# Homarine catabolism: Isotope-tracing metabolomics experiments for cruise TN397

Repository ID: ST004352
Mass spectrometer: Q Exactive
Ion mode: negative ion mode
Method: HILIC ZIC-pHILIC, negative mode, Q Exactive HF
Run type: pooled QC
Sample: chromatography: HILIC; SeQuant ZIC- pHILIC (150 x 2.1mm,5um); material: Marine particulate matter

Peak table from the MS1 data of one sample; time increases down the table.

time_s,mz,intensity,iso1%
1249,113.023,4.0e4,-
1250,174.940,4.2e4,-
1251,61.004,7.0e4,-
1253,91.029,3.6e5,-
1253,61.017,3.5e5,-
1253,61.027,7.6e4,-
1253,120.019,4.7e4,-
1253,82.960,4.4e4,-
1253,227.058,4.2e4,-
1254,134.981,1.1e5,-
1254,61.009,8.6e4,-
1254,175.062,7.3e4,-
1254,180.957,5.0e4,-
1254,123.019,4.2e4,-
1256,135.944,3.0e5,-
1256,66.008,1.7e5,-
1256,65.997,9.1e4,-
1256,272.924,6.5e4,-
1256,69.008,5.3e4,-
1256,61.043,4.4e4,-
1257,61.115,2.1e5,-
1258,87.044,2.7e5,-
1260,61.009,9.1e4,-
1260,146.071,4.3e4,-
1261,177.078,4.8e4,-
1262,121.028,2.1e5,-
1263,133.984,1.2e5,-
1263,256.947,4.4e4,-
1264,122.035,1.7e5,-
1264,61.027,7.1e4,-
1264,149.046,6.0e4,-
1265,90.009,1.2e5,-
1265,152.046,5.0e4,-
1265,109.941,4.0e4,-
1267,61.001,3.3e5,-
1267,130.040,1.2e5,-
1267,157.051,9.5e4,-
1267,171.067,8.4e4,-
1269,69.008,5.6e4,-
1270,68.013,3.8e5,-
1270,136.051,1.8e5,-
1270,148.051,1.6e5,-
1270,107.024,1.5e5,-
1270,65.997,1.1e5,-
1270,76.987,8.2e4,-
1270,159.067,7.4e4,-
1270,187.062,6.4e4,-
1270,166.062,5.1e4,-
1270,84.027,4.6e4,-
1270,67.029,4.6e4,-
1270,127.050,4.3e4,-
1271,138.030,5.4e4,-
1272,133.040,5.4e4,-
1273,227.058,4.0e4,-
1274,61.018,2.9e5,-
1275,61.002,2.6e5,-
1275,118.040,1.2e5,-
1275,212.236,4.9e4,-
1275,160.051,4.0e4,-
1275,123.019,3.9e4,-
1277,214.079,5.1e4,-
1278,61.036,9.4e4,-
1282,61.010,6.0e4,-
1283,61.003,1.2e5,-
1285,143.070,4.8e4,-
1286,61.005,6.3e4,-
1288,129.091,1.1e5,-
1288,211.912,6.2e4,-
1288,212.235,3.9e4,-
1290,120.056,2.2e5,-
1290,122.035,1.5e5,-
1290,110.024,4.1e4,-
1291,214.081,8.6e4,-
1292,228.070,4.9e4,-
1292,146.071,4.7e4,-
1293,190.918,4.4e4,-
1294,61.004,7.7e4,-
1295,61.027,7.8e4,-
1295,253.903,3.9e4,-
1296,133.040,5.3e4,-
1296,214.933,5.1e4,-
1296,127.050,4.4e4,-
1297,61.115,2.0e5,-
1297,61.998,9.0e4,-
1298,76.987,2.5e5,-
1298,122.035,2.4e5,-
1298,130.040,1.5e5,-
1298,107.043,1.5e5,-
1298,108.019,1.3e5,-
1298,125.035,1.1e5,-
1298,159.067,9.9e4,-
1298,147.067,9.6e4,-
1298,149.046,8.2e4,-
1298,69.008,7.6e4,-
1298,189.078,7.1e4,-
1298,152.046,6.3e4,-
1298,186.078,6.1e4,-
1298,89.013,5.8e4,-
1298,67.029,5.5e4,-
1298,173.046,5.4e4,-
1298,135.055,4.8e4,-
1298,120.019,4.7e4,-
1298,115.050,4.0e4,-
1299,65.013,3.7e5,-
1299,61.009,1.1e5,-
1299,88.039,4.2e4,-
1300,140.046,6.2e4,-
1300,76.003,4.7e4,-
1300,144.056,4.3e4,-
1300,92.024,3.7e5,-
1300,82.029,2.9e5,-
1300,148.051,2.8e5,-
1300,136.051,2.7e5,-
1300,122.035,2.5e5,-
1300,145.051,2.4e5,-
1300,95.024,2.3e5,-
1300,134.035,1.9e5,-
1300,105.045,1.9e5,-
1300,123.055,1.9e5,-
1300,131.035,1.8e5,-
1300,110.035,1.8e5,-
1300,150.066,1.7e5,-
1300,163.062,1.7e5,-
1300,99.019,1.6e5,-
1300,93.008,1.5e5,-
1300,90.009,1.4e5,-
1300,133.051,1.2e5,-
1300,157.051,1.2e5,-
1300,171.067,1.1e5,-
1300,175.062,1.1e5,-
1300,113.035,1.0e5,-
1300,65.997,1.0e5,-
1300,96.008,8.3e4,-
1300,96.056,7.6e4,-
1300,119.024,7.3e4,-
1300,173.083,6.1e4,-
1300,94.003,5.5e4,-
1300,72.992,5.4e4,-
1300,202.073,5.3e4,-
1300,172.062,4.7e4,-
1300,134.071,4.6e4,-
1300,98.035,4.5e4,-
1300,180.958,4.5e4,-
1300,166.062,4.0e4,-
1301,101.060,2.0e5,-
1301,199.170,4.7e4,-
1302,61.027,9.4e4,-
1306,121.028,2.0e5,-
1309,214.081,9.8e4,-
1310,61.009,1.0e5,-
1310,61.969,4.6e4,-
1313,65.997,9.5e4,-
1313,125.035,9.5e4,-
1313,76.987,5.0e4,-
1313,98.035,4.2e4,-
1313,190.918,4.1e4,-
1314,107.024,1.7e5,-
1314,66.008,1.7e5,-
1314,69.008,7.2e4,-
1314,110.043,5.5e4,-
1314,123.019,4.3e4,-
1317,187.062,5.0e4,-
1317,164.046,4.5e4,-
1320,61.115,2.0e5,-
1320,61.037,5.4e4,-
1321,61.009,1.2e5,-
1322,140.965,1.3e5,-
1322,189.078,4.7e4,-
1329,61.009,1.1e5,-
1329,61.027,8.7e4,-
1329,151.039,4.1e4,-
1331,61.001,3.2e5,-
1332,109.941,4.1e4,-
1336,103.039,5.0e4,-
1337,112.984,4.0e4,-
1339,92.024,4.0e5,-
1339,136.051,3.0e5,-
1339,131.035,2.0e5,-
1339,92.049,1.7e5,-
1339,111.019,1.5e5,-
1339,69.008,1.4e5,-
1339,149.046,9.9e4,-
1339,84.019,9.9e4,-
1339,162.067,9.0e4,-
1339,171.067,8.5e4,-
1339,116.024,7.9e4,-
1339,61.037,7.1e4,-
1339,187.062,6.9e4,-
1339,186.078,5.3e4,-
1339,126.030,4.8e4,-
1339,93.020,4.2e4,-
1340,66.008,2.0e5,-
1340,152.046,8.6e4,-
1340,94.004,6.7e4,-
1340,68.024,5.8e4,-
1340,164.046,4.7e4,-
1340,214.933,4.6e4,-
1341,96.019,4.3e4,-
1342,61.009,1.3e5,-
1343,114.019,1.2e5,-
1344,61.027,9.3e4,-
1345,148.051,3.3e5,-
1345,76.987,3.2e5,-
1345,145.051,3.1e5,-
1345,120.056,2.8e5,-
1345,105.045,2.5e5,-
1345,93.008,2.3e5,-
1345,90.009,2.2e5,-
1345,108.019,2.1e5,-
1345,134.035,2.1e5,-
1345,118.040,1.9e5,-
1345,133.051,1.9e5,-
1345,147.067,1.3e5,-
1345,173.046,7.5e4,-
1345,120.019,7.5e4,-
1345,108.056,5.5e4,-
1346,61.115,2.3e5,-
1346,146.035,6.0e4,-
1347,82.960,5.0e4,-
1349,118.040,1.3e5,-
1349,61.009,1.2e5,-
1349,61.998,7.8e4,-
1350,150.066,1.4e5,-
1350,138.066,1.0e5,-
1350,133.040,6.4e4,-
1350,126.030,4.6e4,-
1350,216.089,4.4e4,-
1350,151.050,4.1e4,-
1351,82.040,3.6e5,-
1351,136.051,3.4e5,-
1351,145.051,3.1e5,-
1351,66.008,2.7e5,-
1351,107.024,2.6e5,-
1351,110.035,2.3e5,-
1351,108.019,2.0e5,-
1351,124.051,1.9e5,-
1351,131.035,1.9e5,-
1351,133.051,1.7e5,-
1351,130.040,1.7e5,-
1351,121.051,1.7e5,-
1351,65.997,1.5e5,-
1351,121.040,1.5e5,-
1351,157.051,1.4e5,-
1351,159.067,1.3e5,-
1351,175.062,1.3e5,-
1351,137.035,1.0e5,-
1351,67.029,1.0e5,-
1351,98.035,8.7e4,-
1351,104.024,8.3e4,-
1351,141.001,7.8e4,-
1351,150.030,6.6e4,-
1351,161.046,6.5e4,-
1351,190.073,4.5e4,-
1353,61.043,4.2e4,-
1354,214.080,9.3e4,-
1358,122.035,2.4e5,-
1358,130.040,1.7e5,-
1358,98.035,6.7e4,-
1358,144.056,6.3e4,-
1358,211.912,6.2e4,-
1358,172.062,4.8e4,-
1362,61.037,5.6e4,-
1363,61.004,6.8e4,-
1366,122.035,1.8e5,-
1366,214.080,8.7e4,-
1368,271.900,4.1e4,-
1369,61.009,8.7e4,-
1369,61.027,7.9e4,-
1371,61.037,4.8e4,-
1373,122.035,2.9e5,-
1373,124.051,1.5e5,-
1374,61.009,9.7e4,-
1374,135.055,3.9e4,-
1375,138.913,4.2e4,-
1378,263.912,4.7e4,-
1378,199.170,4.5e4,-
1379,87.044,2.6e5,-
1379,211.912,5.9e4,-
1380,172.062,4.5e4,-
1380,187.930,4.3e4,-
1381,61.027,6.9e4,-
1383,137.035,1.0e5,-
1383,61.004,7.1e4,-
1384,227.057,4.0e4,-
1385,97.040,2.3e5,-
1385,121.040,1.3e5,-
1385,191.975,6.5e4,-
1386,94.992,2.2e5,-
1387,61.009,9.2e4,-
1388,122.035,3.4e5,-
1389,132.983,4.6e5,-
1389,190.918,6.5e4,-
1389,211.912,4.8e4,-
1390,188.954,6.9e4,-
1391,214.080,7.4e4,-
1392,271.901,4.7e4,-
1393,190.974,1.4e5,-
1393,207.953,6.2e4,-
1394,61.996,4.0e5,-
1394,61.027,7.5e4,-
1395,283.880,5.2e4,-
1396,61.009,1.2e5,-
1396,68.024,5.2e4,-
1397,192.972,6.1e4,-
1399,208.950,7.0e4,-
1401,76.990,3.4e5,-
1401,107.043,1.3e5,-
1401,214.080,8.5e4,-
1402,61.027,8.7e4,-
1404,214.082,6.5e4,-
1405,61.002,2.2e5,-
1405,133.040,8.6e4,-
1405,61.004,8.0e4,-
1405,99.044,4.0e4,-
1406,112.984,4.3e4,-
1407,93.000,6.5e4,-
1408,211.912,4.5e4,-
1408,120.971,4.2e4,-
1409,170.057,4.2e4,-
1410,61.027,9.0e4,-
1411,61.037,6.7e4,-
1411,124.014,5.5e4,-
1412,152.983,3.9e4,-
1414,89.980,4.0e4,-
1415,214.081,6.0e4,-
1415,218.068,4.0e4,-
1415,146.054,4.0e4,-
1415,198.078,5.9e4,-
1415,95.060,4.6e4,-
1415,92.013,4.4e4,-
1416,163.051,5.9e4,-
1418,119.035,5.4e4,-
1418,226.861,4.2e4,-
1418,228.089,4.0e4,-
1420,94.992,3.2e5,-
1420,176.057,4.3e4,-
1421,191.093,4.6e4,-
1422,93.033,2.3e5,-
1422,100.039,1.6e5,-
1422,228.070,6.2e4,-
1424,146.054,5.7e4,-
1424,207.088,5.5e4,-
1424,107.037,4.4e4,-
1425,117.020,5.8e4,-
1425,143.070,5.7e4,-
1425,226.860,4.3e4,-
1426,157.051,1.7e5,-
1426,61.009,1.3e5,-
1426,142.040,6.5e4,-
1426,165.030,5.1e4,-
1426,192.077,4.5e4,-
1426,181.073,4.3e4,-
1428,75.993,2.9e5,-
1428,61.004,7.1e4,-
1428,113.023,5.8e4,-
1429,139.062,5.7e4,-
1429,127.039,4.4e4,-
1429,123.030,7.4e4,-
1430,111.055,3.4e5,-
1430,110.037,4.8e4,-
1430,103.003,4.7e4,-
1430,148.014,4.5e4,-
1431,137.054,1.1e5,-
1431,214.081,9.7e4,-
1431,186.078,9.2e4,-
1431,184.062,7.4e4,-
1431,68.024,5.5e4,-
1431,115.029,5.3e4,-
1431,203.093,4.4e4,-
1431,206.068,4.1e4,-
1432,61.009,1.5e5,-
1432,117.020,8.7e4,-
1433,61.037,6.3e4,-
1433,147.056,5.5e4,-
1433,220.084,4.4e4,-
1434,228.070,4.1e4,-
1435,119.060,5.2e4,-
1435,96.976,4.7e4,-
1436,109.023,4.4e4,-
1436,92.966,4.0e4,-
1437,219.088,5.8e4,-
1437,163.051,5.2e4,-
1437,207.953,4.7e4,-
1438,171.067,1.6e5,-
1438,120.971,5.4e4,-
1438,162.078,4.2e4,-
1440,80.013,6.4e4,-
1440,122.043,4.4e4,-
1441,94.029,3.4e5,-
1441,153.041,5.7e4,-
1441,228.089,4.8e4,-
1441,172.051,4.5e4,-
1442,61.001,4.1e5,-
1442,61.009,1.8e5,-
1442,87.027,5.1e4,-
1442,185.046,4.1e4,-
1443,217.073,6.5e4,-
1443,192.972,5.5e4,-
1443,192.077,4.8e4,-
1443,171.040,4.8e4,-
